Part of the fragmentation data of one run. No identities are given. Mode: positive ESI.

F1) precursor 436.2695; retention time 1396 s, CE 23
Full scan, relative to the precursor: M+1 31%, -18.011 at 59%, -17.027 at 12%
158.8193/61
202.0655/100
213.2038/57
248.8500/63
398.0260/68

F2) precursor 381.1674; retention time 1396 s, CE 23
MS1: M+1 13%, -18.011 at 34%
50.9416/7
185.2242/5
202.0657/10
260.8009/7
381.1672/100

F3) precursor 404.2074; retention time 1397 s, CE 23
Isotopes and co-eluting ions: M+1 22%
61.9867/85
109.9966/89
113.8494/100
193.9058/86
198.1967/76
350.1648/82

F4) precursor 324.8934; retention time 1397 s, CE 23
64.9774/98
79.8699/100
128.0449/85
210.9968/94

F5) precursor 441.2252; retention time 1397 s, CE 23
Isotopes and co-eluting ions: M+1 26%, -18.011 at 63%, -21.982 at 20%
115.9655/4
129.0975/4
141.9340/4
144.0718/4
337.9824/5
441.2248/100

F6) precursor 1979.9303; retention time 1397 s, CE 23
161.2053/87
165.8688/83
191.5220/79
326.3354/83
479.8480/86
578.3420/85
780.1148/80
1002.5405/90
1338.4070/87
1503.3380/100

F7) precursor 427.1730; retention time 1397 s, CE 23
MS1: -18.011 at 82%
90.9136/21
202.0657/33
202.0890/40
268.1063/19
363.7527/20
427.1723/100

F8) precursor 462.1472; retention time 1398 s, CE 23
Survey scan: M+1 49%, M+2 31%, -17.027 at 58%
96.9616/86
118.1531/75
185.9106/82
230.1579/76
282.8419/80
395.4719/100

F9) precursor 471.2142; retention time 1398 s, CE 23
127.1112/21
221.0324/25
242.0069/20
320.9644/27
398.7629/20
471.2152/100

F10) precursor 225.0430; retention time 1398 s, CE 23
198.2523/40
225.0427/100

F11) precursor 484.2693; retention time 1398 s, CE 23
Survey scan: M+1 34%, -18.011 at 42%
103.2480/41
121.4072/36
158.3903/35
229.6726/34
259.6789/40
330.5528/37
334.5394/40
351.4297/43
363.0955/37
484.2757/100

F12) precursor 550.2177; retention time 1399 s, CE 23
63.4125/100
64.3871/75
66.6755/74
68.0287/71
68.2174/65
74.0903/70
75.3909/69
93.9053/70
107.1690/68
116.3996/70
162.7505/79

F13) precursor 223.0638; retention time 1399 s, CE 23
51.0155/17
82.9473/14
129.9145/14
223.0637/100

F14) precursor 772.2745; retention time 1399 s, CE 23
150.9849/91
188.1754/82
232.1004/88
369.1221/100
429.0508/81
614.3434/83
696.2958/90

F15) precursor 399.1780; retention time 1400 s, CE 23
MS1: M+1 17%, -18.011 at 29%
67.9772/2
102.9204/2
168.9661/2
222.0891/2
234.0102/2
262.3144/2
283.3312/2
337.2633/3
346.0629/2
359.7212/2
399.1775/100

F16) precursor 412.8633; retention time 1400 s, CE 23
56.0129/77
140.1579/93
277.2518/83
325.1808/85
325.9677/89
395.1077/100

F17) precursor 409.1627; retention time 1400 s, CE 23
146.1194/30
179.0109/26
188.9507/33
409.1627/100

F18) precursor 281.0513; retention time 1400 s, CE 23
51.0047/52
97.1128/52
157.8374/57
177.9073/48
281.0520/100

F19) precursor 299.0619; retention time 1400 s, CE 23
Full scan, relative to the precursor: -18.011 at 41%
71.0263/63
189.9594/67
299.0618/100

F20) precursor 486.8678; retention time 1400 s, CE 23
167.0526/100
253.7839/81
297.0067/88
332.8045/77

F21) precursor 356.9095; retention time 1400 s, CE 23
91.0573/100
94.0600/85
141.0175/97
169.8591/92
278.7716/86
322.7419/95

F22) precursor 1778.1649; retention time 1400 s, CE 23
191.8420/85
218.0151/89
312.5797/83
513.1577/100
648.4136/85
785.1111/86
1075.1388/91
1116.2858/92
1341.8741/94
1624.7844/97

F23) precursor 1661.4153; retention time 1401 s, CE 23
231.5636/90
406.2057/89
439.2090/87
457.4120/70
499.3602/80
527.8869/92
621.6873/79
1079.0574/100
1459.2482/88

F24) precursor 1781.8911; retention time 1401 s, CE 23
222.3630/94
420.5239/85
485.9507/89
525.2974/98
615.5435/85
858.9804/92
1408.9156/100

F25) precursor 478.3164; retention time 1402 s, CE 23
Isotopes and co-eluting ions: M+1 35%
56.9921/76
62.9587/64
88.9783/100
193.0429/71
232.0160/67
340.9063/66

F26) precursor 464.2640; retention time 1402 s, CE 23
176.0710/86
273.7989/100
275.9374/86
282.8536/87

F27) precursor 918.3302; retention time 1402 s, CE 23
487.7062/85
676.9534/78
789.0281/100
862.0392/85
907.9184/97

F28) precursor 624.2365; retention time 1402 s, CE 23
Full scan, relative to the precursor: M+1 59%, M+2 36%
88.9781/100
170.9781/82
207.9123/80
267.7025/78
433.7027/79
476.8400/86
497.4084/93
548.5752/80
552.9017/84
601.3827/88

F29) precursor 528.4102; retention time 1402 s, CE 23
66.9049/56
76.9867/68
103.0322/64
133.0424/69
159.0104/66
202.0658/100
208.2240/61
516.3802/61

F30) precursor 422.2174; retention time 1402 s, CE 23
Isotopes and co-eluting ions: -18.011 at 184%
54.9284/90
62.9718/100
191.8128/95
235.0173/80
259.2028/86

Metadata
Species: Homo sapiens
Acquired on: Thermo Orbitrap Exploris 240
Time: 24 hours post infection
Treatment: mock infection
Material: cultured fibroblast cells
Strain: HFF-hTERT fibroblasts
This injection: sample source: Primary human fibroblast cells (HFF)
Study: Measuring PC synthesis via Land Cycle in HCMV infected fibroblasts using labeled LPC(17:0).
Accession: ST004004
